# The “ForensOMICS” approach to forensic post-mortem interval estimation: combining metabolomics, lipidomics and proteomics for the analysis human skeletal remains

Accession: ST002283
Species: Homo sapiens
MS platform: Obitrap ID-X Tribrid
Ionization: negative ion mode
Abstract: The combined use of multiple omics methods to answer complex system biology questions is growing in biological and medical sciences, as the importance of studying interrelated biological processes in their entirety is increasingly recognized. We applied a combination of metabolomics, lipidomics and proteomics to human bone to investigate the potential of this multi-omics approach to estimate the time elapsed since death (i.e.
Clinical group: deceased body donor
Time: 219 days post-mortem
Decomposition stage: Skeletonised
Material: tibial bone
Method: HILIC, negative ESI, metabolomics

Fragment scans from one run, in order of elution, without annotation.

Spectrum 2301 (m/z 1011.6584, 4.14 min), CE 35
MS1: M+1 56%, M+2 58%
Big peaks (> 30 %)	495.2425 888.6319 932.6582 976.6826
Mid-size peaks (10–30 %)	122.0535 142.1038 221.9691 450.4377 496.2483 631.2468 658.7131 749.4882 887.6284
Small peaks (≤ 10 %)	99.8740 103.9795 104.9877

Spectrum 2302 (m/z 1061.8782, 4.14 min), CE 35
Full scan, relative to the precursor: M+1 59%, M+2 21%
Big peaks (> 30 %)	383.3514 434.3728 677.5182 678.5234 1016.6320
Mid-size peaks (10–30 %)	136.8583 163.1194 199.0530 237.0199 237.2578 289.8164 338.6532 435.3755 452.3828 453.3873 627.3302 775.2871 825.0448

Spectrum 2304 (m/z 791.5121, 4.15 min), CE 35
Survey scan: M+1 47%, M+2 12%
Big peaks (> 30 %)	112.9848
Mid-size peaks (10–30 %)	677.5201
Small peaks (≤ 10 %)	434.3716 706.5422 791.5107

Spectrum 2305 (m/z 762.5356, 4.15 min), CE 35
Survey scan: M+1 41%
Big peaks (> 30 %)	677.5192
Mid-size peaks (10–30 %)	434.3727 452.3833 482.3932
Small peaks (≤ 10 %)	130.0863 168.1133 186.1236 351.2989 411.2600 463.4138 677.5856

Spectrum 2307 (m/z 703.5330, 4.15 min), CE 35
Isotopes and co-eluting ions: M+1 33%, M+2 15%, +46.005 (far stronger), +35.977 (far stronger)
Big peaks (> 30 %)	478.4040 703.5433
Mid-size peaks (10–30 %)	100.1289 200.1051 264.7672 359.2645 460.3917 551.4393 585.3123 614.2843

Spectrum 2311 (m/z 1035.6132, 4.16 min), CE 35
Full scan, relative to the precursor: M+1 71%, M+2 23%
Big peaks (> 30 %)	989.6071
Small peaks (≤ 10 %)	236.1025 365.1602 554.2379 657.4352 822.5149 860.5548

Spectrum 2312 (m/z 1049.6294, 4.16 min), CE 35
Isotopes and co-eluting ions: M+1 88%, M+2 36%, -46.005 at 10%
Big peaks (> 30 %)	1003.6227
Small peaks (≤ 10 %)	365.1597 407.4253 425.1796 478.6664 554.2388 671.4451 697.3339 720.7181 836.5311 874.5657 886.7905

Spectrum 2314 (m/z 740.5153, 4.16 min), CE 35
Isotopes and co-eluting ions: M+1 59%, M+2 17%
Big peaks (> 30 %)	704.5378 740.5144
Mid-size peaks (10–30 %)	460.3885 461.3916 478.3991 479.4022
Small peaks (≤ 10 %)	130.0864 168.1129 186.1233 411.2589 509.4132 677.5181

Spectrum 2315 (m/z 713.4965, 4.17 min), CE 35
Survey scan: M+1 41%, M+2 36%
Big peaks (> 30 %)	434.3765 452.3872 677.5248 713.5018
Mid-size peaks (10–30 %)	130.0875 482.3982
Small peaks (≤ 10 %)	168.1145 186.1251 229.1564 282.2808 298.2509 351.3018 411.2626

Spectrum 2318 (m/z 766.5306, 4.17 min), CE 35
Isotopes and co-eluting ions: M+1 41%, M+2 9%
Big peaks (> 30 %)	703.5374 766.5290
Mid-size peaks (10–30 %)	148.8652 193.0280 400.6855 460.3892 478.4018 480.3917
Small peaks (≤ 10 %)	95.0392 106.8909

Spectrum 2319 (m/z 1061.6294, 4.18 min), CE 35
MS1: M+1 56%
Big peaks (> 30 %)	1015.6234
Mid-size peaks (10–30 %)	677.5204
Small peaks (≤ 10 %)	109.0393 109.0453 122.0014 122.0077 140.9521 247.2579 313.8154 383.3513 452.3825 455.5002 574.8699 683.4526 688.3758 688.6939 1001.6076

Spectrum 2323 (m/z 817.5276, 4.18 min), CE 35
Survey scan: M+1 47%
Big peaks (> 30 %)	112.9848
Mid-size peaks (10–30 %)	139.0062 703.5361
Small peaks (≤ 10 %)	100.9494 114.1562 117.0519 135.8292 141.0733 141.0798 198.2412 262.8436 429.1336 431.7068

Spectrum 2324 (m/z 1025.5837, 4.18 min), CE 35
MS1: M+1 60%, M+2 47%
Big peaks (> 30 %)	989.6082
Small peaks (≤ 10 %)	115.8937 133.0932 157.0194 203.1687 284.0635 311.7726 371.6582 398.2204 417.1906 456.4417

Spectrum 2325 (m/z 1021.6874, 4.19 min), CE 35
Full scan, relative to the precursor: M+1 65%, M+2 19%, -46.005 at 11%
Big peaks (> 30 %)	495.2432 887.6294 931.6562 975.6816
Small peaks (≤ 10 %)	204.7779 293.1596 368.1916 370.7219 407.7759 451.2272 455.5119 468.2550 496.2477 662.5200 672.5789 779.0347 869.6193 913.6469

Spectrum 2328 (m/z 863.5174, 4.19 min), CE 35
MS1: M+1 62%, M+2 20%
Big peaks (> 30 %)	100.9329 115.9200 158.9745
Small peaks (≤ 10 %)	93.0723 106.0250 117.9606 122.0996 126.0757 135.1325 162.2057 173.0442 216.0855 224.8893 225.1557 235.9967 424.6861 473.7216 565.0201

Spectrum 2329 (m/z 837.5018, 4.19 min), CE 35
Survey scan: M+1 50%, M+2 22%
Big peaks (> 30 %)	100.9329 115.9200 158.9746
Small peaks (≤ 10 %)	117.9928 147.0778 147.1877 196.8353 199.8696 212.7629 474.5328

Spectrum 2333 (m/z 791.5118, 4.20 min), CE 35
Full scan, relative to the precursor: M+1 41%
Big peaks (> 30 %)	112.9848
Mid-size peaks (10–30 %)	227.1176 267.0135 302.3126 451.7292 668.6983
Small peaks (≤ 10 %)	88.0581 122.0768 136.1455

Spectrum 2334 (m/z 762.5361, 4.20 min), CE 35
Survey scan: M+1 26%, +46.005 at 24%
Big peaks (> 30 %)	452.3843 677.5186
Mid-size peaks (10–30 %)	398.1154 434.3734 463.4133 482.3924 716.5388
Small peaks (≤ 10 %)	122.0198 137.9324 150.8867 169.9179 212.2451

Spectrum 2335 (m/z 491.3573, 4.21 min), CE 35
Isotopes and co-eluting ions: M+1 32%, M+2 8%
Big peaks (> 30 %)	358.0947 448.1453 450.3573
Mid-size peaks (10–30 %)	316.0477 331.0139 347.2986 385.3462 443.1637 447.3484 449.2363

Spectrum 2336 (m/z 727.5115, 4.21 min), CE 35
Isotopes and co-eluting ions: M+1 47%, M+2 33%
Big peaks (> 30 %)	434.3765 452.3872 691.5406 727.5176
Mid-size peaks (10–30 %)	130.0875 482.3980
Small peaks (≤ 10 %)	168.1146 186.1249 282.2806 351.3027 425.2779

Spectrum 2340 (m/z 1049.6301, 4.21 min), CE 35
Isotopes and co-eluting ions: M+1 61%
Big peaks (> 30 %)	1003.6234
Small peaks (≤ 10 %)	671.4503 697.3330 836.5322 890.2946 941.6853 1012.0740

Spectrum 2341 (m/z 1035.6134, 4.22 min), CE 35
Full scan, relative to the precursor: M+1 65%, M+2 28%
Big peaks (> 30 %)	990.6104
Small peaks (≤ 10 %)	110.0670 236.1026 658.4425 698.3331 823.5173 990.7318

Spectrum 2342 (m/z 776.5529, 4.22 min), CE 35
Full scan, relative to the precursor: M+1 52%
Big peaks (> 30 %)	434.3731 452.3835 691.5350
Mid-size peaks (10–30 %)	168.1132 482.3938 730.5541
Small peaks (≤ 10 %)	120.1613 130.0868 154.1819 186.1237 207.0564 211.1591 246.9911 351.3001 425.2746 477.9768 528.8128 634.9568

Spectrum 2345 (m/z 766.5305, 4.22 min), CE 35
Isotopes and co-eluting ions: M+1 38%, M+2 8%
Big peaks (> 30 %)	730.5513 766.5244
Mid-size peaks (10–30 %)	186.8681 338.8384 357.9140 720.3824 728.8580 739.9169
Small peaks (≤ 10 %)	101.0954

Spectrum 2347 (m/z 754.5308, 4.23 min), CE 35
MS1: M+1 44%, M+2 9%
Big peaks (> 30 %)	691.5341 754.5299
Mid-size peaks (10–30 %)	434.3723 452.3828 482.3953 718.5555
Small peaks (≤ 10 %)	103.1259 104.0031 121.8391 143.9620 161.1614 162.9424 167.1499 213.7773 251.0464 324.0747 483.8016

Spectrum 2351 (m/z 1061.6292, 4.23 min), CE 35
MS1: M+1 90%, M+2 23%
Big peaks (> 30 %)	1015.6234
Small peaks (≤ 10 %)	112.8502 321.0667 332.3907 365.1601 375.2552 425.1809 493.0909 568.6527 683.4503 697.3323

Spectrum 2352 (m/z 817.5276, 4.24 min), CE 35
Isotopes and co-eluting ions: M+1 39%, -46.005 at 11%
Big peaks (> 30 %)	112.9849
Mid-size peaks (10–30 %)	105.9581 105.9814 120.0658 122.0857 122.1038 182.9199 304.9273 501.1136
Small peaks (≤ 10 %)	94.9777

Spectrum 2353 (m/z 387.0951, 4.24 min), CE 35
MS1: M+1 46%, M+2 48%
Big peaks (> 30 %)	67.9462 138.8603 170.2035 260.8715 321.8964

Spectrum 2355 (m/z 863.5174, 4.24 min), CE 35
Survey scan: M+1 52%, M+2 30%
Big peaks (> 30 %)	100.9330 115.9200 158.9746
Mid-size peaks (10–30 %)	102.0492 118.0259 122.1133 259.9943 293.2300 324.8217 712.8153 722.2538
Small peaks (≤ 10 %)	97.8667

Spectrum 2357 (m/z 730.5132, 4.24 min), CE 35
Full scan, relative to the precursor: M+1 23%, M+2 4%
Big peaks (> 30 %)	453.3903 692.5434 730.5192
Mid-size peaks (10–30 %)	434.3765 435.3795 452.3874 462.2886 684.4360 694.5491
Small peaks (≤ 10 %)	100.9336 130.0873 168.1144 186.1250 425.2768 482.3956 483.4018 552.3387 594.3860

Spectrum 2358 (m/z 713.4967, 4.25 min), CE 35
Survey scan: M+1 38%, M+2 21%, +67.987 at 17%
Big peaks (> 30 %)	434.3767 452.3869 677.5251 713.5016
Mid-size peaks (10–30 %)	101.0097 315.2117 482.3979 509.9386
Small peaks (≤ 10 %)	132.8254

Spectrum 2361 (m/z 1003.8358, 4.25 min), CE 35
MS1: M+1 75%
Big peaks (> 30 %)	452.3831 482.3940 691.5351
Mid-size peaks (10–30 %)	173.0690 190.8380 204.0072 289.8543 329.3627 366.7676 434.3714 449.2260 524.2682 657.9661
Small peaks (≤ 10 %)	107.8803 134.0694 138.1320 141.9395 167.1557

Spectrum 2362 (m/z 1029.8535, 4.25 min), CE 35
Big peaks (> 30 %)	691.5339
Mid-size peaks (10–30 %)	127.1467 157.0419 197.1179 218.0093 246.0560 323.0777 332.2353 434.3730 452.3821 459.7515 481.3324 530.8640 603.5533

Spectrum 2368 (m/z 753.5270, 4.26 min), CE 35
Big peaks (> 30 %)	460.3887 478.3989 717.5504 753.5264
Mid-size peaks (10–30 %)	168.1132 508.4094
Small peaks (≤ 10 %)	130.0863 186.1235 312.2637 377.3147 425.2747

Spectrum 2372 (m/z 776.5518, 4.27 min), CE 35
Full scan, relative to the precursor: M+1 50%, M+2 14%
Big peaks (> 30 %)	434.3727 452.3833 691.5349
Mid-size peaks (10–30 %)	482.3939
Small peaks (≤ 10 %)	130.0863 168.1131 186.1235 282.2788 351.2997 425.2744 730.5541

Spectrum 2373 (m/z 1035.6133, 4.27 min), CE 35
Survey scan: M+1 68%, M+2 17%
Big peaks (> 30 %)	990.6101
Small peaks (≤ 10 %)	103.8647 110.0713 130.0613 159.0701 197.8656 207.1428 254.8121 443.0472 452.0797 616.6507 658.4396 666.6893 775.2782

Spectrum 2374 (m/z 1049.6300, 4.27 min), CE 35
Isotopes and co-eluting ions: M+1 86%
Big peaks (> 30 %)	1003.6246
Mid-size peaks (10–30 %)	245.7965 287.9891 586.5369 900.9469
Small peaks (≤ 10 %)	167.1871 171.7903

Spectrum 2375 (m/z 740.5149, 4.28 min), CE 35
Big peaks (> 30 %)	694.5441
Mid-size peaks (10–30 %)	435.3768 453.3868 454.3892 704.5359 740.5143
Small peaks (≤ 10 %)	186.1239 434.3720 436.3776 437.3811 437.9106 455.3932 461.3925 479.4005 483.3981 484.3990 521.8907 692.5341

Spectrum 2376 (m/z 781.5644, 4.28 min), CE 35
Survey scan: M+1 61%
Big peaks (> 30 %)	434.3728 452.3835 691.5350
Mid-size peaks (10–30 %)	482.3946
Small peaks (≤ 10 %)	130.0869 168.1130 186.1237 241.2162 279.8383 282.2768 312.2657 319.1978 351.3002 554.7260 660.5405 718.5571

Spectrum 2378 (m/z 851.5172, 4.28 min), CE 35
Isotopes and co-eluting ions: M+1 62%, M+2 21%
Big peaks (> 30 %)	100.9330 115.9200 158.9746

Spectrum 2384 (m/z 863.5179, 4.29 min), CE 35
Big peaks (> 30 %)	100.9329 113.1480 122.0925 145.1865 158.9747 171.1474 501.0055 564.5502 701.2722
Mid-size peaks (10–30 %)	91.9362

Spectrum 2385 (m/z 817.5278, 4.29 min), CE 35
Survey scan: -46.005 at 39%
Big peaks (> 30 %)	92.8569 108.0109 112.0343 112.9849 122.0979 226.7896 227.8129 274.9151 364.1839 466.1858

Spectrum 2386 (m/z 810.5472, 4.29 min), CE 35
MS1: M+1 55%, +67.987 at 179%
Big peaks (> 30 %)	648.4943 810.5463
Mid-size peaks (10–30 %)	96.9688
Small peaks (≤ 10 %)	90.0631 96.9717 98.8676 165.8499 165.8754 183.8414 190.7770 276.2670 325.9784 507.0740 536.5688 768.7037

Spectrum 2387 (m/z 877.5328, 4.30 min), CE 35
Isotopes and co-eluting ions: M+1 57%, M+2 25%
Big peaks (> 30 %)	100.9329 115.9200 158.9745
Small peaks (≤ 10 %)	259.8814 326.1777 476.6589 497.8354 627.1361

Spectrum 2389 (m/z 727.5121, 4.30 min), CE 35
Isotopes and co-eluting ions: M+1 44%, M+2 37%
Big peaks (> 30 %)	434.3763 452.3871 691.5406 727.5175
Mid-size peaks (10–30 %)	130.0875 482.3981
Small peaks (≤ 10 %)	168.1145 186.1250 199.1818 243.1719 282.2808 312.2661 351.3022 425.2781

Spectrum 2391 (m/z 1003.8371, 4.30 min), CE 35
Big peaks (> 30 %)	122.0674 150.9962 171.1575 173.9331 182.8990 197.1343 536.4041 691.5385 698.8168 1000.6359
Mid-size peaks (10–30 %)	99.0358 101.8897 117.0993 126.9323

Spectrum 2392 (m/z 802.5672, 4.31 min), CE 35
Big peaks (> 30 %)	460.3887 478.4000 717.5507
Mid-size peaks (10–30 %)	508.4094
Small peaks (≤ 10 %)	130.0867 168.1135 186.1236 243.1697 279.2491 285.2318 335.9734 377.3152 425.2742 444.7785 537.2245 722.4811

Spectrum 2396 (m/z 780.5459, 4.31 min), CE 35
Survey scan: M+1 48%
Big peaks (> 30 %)	691.5348
Mid-size peaks (10–30 %)	241.2165 434.3730 452.3839 482.3940 718.5513
Small peaks (≤ 10 %)	122.0508 129.0552 130.0869 168.1135 186.1234 229.7921 397.2372 441.7619 488.8346 667.3564 722.1645

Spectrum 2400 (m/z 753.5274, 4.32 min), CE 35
Big peaks (> 30 %)	460.3885 478.3988 717.5503 753.5267
Mid-size peaks (10–30 %)	508.4093
Small peaks (≤ 10 %)	130.0864 168.1130 186.1235 308.2939 312.2633 377.3150 425.2747

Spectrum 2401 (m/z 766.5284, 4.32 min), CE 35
Big peaks (> 30 %)	720.5598 766.5245
Mid-size peaks (10–30 %)	130.0866 132.9165 149.1016 195.9758 286.0952 298.2144 354.3289 443.6745 461.3910 462.3965 479.4021 481.4097 679.1582
Small peaks (≤ 10 %)	85.8913 92.1082 122.0968

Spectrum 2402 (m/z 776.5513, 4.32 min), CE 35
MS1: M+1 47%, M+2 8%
Big peaks (> 30 %)	434.3730 452.3835 691.5349
Mid-size peaks (10–30 %)	482.3940
Small peaks (≤ 10 %)	130.0865 168.1131 282.2781 425.2747 730.5553

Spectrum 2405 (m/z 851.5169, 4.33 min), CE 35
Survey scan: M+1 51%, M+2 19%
Big peaks (> 30 %)	100.9330 115.9200 158.9747

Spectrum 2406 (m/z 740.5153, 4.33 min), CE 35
Big peaks (> 30 %)	694.5445
Mid-size peaks (10–30 %)	436.3789 452.3836 453.3855 454.3893 692.5430 704.5408 740.5159
Small peaks (≤ 10 %)	103.0677 147.9491 158.1454 185.1155 199.0014 210.9814 220.0473 244.8749 572.0059 664.5222

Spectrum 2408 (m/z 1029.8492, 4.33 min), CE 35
Big peaks (> 30 %)	126.9468 138.9120 203.2265 203.2373 294.9942 323.8089 331.3393 377.3086 499.8163 555.6707 849.2584

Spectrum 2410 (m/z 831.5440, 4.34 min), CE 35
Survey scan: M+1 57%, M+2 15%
Big peaks (> 30 %)	112.9848
Mid-size peaks (10–30 %)	139.0062 717.5514
Small peaks (≤ 10 %)	162.8899 178.9678 328.0262 403.3131 460.3859 478.3976 493.8861 595.8269 614.9781

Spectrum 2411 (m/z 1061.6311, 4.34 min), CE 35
Big peaks (> 30 %)	1015.6256
Mid-size peaks (10–30 %)	116.1010 127.8360 129.1001 156.9540 447.0762 544.7039 626.8748 803.0511 911.2241

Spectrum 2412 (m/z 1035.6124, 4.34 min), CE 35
Big peaks (> 30 %)	146.1343 383.3771 499.5071 990.6180
Mid-size peaks (10–30 %)	113.9908 119.8645 122.0998 134.8785 144.0509 155.0668 196.7761

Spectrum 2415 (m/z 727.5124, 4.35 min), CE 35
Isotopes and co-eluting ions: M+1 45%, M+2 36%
Big peaks (> 30 %)	434.3763 452.3871 691.5405 727.5177
Mid-size peaks (10–30 %)	130.0875 482.3979
Small peaks (≤ 10 %)	168.1144 186.1252 312.2662 351.3027 425.2780

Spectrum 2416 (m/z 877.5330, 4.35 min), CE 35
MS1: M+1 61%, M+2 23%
Big peaks (> 30 %)	100.9329 115.9200 158.9746
Small peaks (≤ 10 %)	99.9250

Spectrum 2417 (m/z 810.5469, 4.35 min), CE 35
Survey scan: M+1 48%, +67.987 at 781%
Big peaks (> 30 %)	810.5473
Mid-size peaks (10–30 %)	96.9690 648.4954 696.8968
Small peaks (≤ 10 %)	91.0095 96.8860 167.7901 180.1115 183.0939 271.9522 274.2813 365.7364 422.1123 458.7113 721.4968
